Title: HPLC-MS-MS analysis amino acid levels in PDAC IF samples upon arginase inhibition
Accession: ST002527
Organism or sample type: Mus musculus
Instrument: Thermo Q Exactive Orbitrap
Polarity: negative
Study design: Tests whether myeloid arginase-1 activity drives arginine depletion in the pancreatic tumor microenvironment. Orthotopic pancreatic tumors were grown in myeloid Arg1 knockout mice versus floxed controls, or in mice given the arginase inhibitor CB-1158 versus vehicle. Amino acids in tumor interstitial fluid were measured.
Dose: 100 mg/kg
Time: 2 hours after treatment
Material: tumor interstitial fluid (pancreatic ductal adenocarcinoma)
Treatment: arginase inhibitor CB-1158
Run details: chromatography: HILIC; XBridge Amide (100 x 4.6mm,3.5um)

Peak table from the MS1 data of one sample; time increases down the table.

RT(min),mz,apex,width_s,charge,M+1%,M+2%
9.49,291.008,4.0e6,45,1,8,-
9.49,373.011,2.3e6,50,1,13,-
9.51,455.014,1.4e6,43,1,13,-
9.56,142.020,2.6e7,45,1,16,1
9.56,140.972,1.5e6,24,-,-,-
9.59,307.028,1.5e6,50,-,-,-
9.59,389.031,1.3e6,48,-,-,-
9.61,470.033,3.3e6,47,1,23,-
9.63,141.012,4.3e6,33,-,-,-
9.63,141.012,4.1e6,8,-,-,-
9.63,60.017,3.6e6,11,-,-,-
9.63,141.063,1.5e6,16,-,-,-
9.66,89.025,1.5e7,7,-,-,-
9.66,61.018,1.7e6,10,-,-,-
9.68,116.973,3.6e6,7,-,-,-
9.70,89.025,1.8e7,19,-,-,-
9.70,60.017,3.5e6,10,-,-,-
9.70,65.014,1.6e6,31,-,-,-
9.70,141.080,1.2e6,10,-,-,-
9.73,119.035,3.2e6,16,-,-,-
9.73,141.063,1.3e6,9,-,-,-
9.80,141.017,5.4e8,11,-,-,-
9.80,60.017,3.4e6,6,-,-,-
9.80,119.017,1.7e6,34,-,-,-
9.87,89.025,1.5e7,6,-,-,-
9.89,60.017,3.5e6,11,-,-,-
9.92,89.025,1.7e7,11,-,-,-
9.92,141.023,3.1e6,38,-,-,-
9.94,141.080,1.2e6,14,1,6,-
9.99,140.971,1.4e6,6,-,-,-
10.01,141.023,3.3e6,17,-,-,-
10.06,141.013,3.7e6,17,-,-,-
10.06,119.035,3.4e6,10,-,-,-
10.06,116.973,3.3e6,8,-,-,-
10.08,417.323,1.5e6,69,-,-,-
10.08,140.972,1.2e6,13,-,-,-
10.08,141.079,1.2e6,10,-,-,-
10.08,141.063,1.1e6,8,-,-,-
10.08,345.016,1.0e6,30,1,8,-
10.13,141.025,1.1e6,10,-,-,-
